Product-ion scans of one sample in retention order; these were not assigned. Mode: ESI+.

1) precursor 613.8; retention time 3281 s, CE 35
peak_list = {223.2: 190, 527.3: 999, 595.4: 889, 596.8: 638, 609.2: 581}

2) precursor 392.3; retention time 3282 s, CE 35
peak_list = {133.2: 70, 141.0: 90, 149.0: 999, 150.0: 264, 167.0: 161, 175.9: 75, 189.0: 89, 201.0: 96, 260.9: 87, 261.9: 177, 278.8: 269, 279.9: 620, 325.0: 136, 333.8: 168, 343.2: 120, 357.0: 277, 374.3: 220, 374.9: 82}

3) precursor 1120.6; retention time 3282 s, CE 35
peak_list = {789.6: 882, 889.9: 999}

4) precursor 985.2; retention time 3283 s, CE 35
peak_list = {526.1: 228, 763.7: 558, 886.0: 999, 957.3: 269, 984.9: 679}

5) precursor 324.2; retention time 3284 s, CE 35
peak_list = {212.0: 28, 268.1: 999}

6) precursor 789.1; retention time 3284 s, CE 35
peak_list = {263.9: 797, 716.1: 999}

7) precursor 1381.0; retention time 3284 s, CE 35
peak_list = {626.3: 342, 669.1: 292, 794.6: 999, 897.9: 334}

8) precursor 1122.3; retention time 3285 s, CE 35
peak_list = {546.1: 62, 646.1: 102, 704.6: 126, 778.2: 779, 878.2: 401, 879.5: 110, 890.2: 436, 926.2: 170, 932.6: 165, 990.1: 999, 991.2: 337, 1100.9: 82, 1102.3: 738, 1122.4: 855}

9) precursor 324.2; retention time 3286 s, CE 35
peak_list = {212.2: 16, 268.2: 999, 306.1: 21}

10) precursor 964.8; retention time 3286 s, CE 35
peak_list = {634.1: 999, 894.9: 77, 935.2: 95, 945.9: 239}

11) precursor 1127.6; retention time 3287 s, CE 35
peak_list = {938.4: 597, 1067.4: 999}

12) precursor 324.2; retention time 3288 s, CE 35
peak_list = {212.1: 32, 268.3: 999, 306.1: 15}

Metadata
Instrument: LTQ-FT (Thermo Fisher Scientific)
Run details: blank or medium control
Title: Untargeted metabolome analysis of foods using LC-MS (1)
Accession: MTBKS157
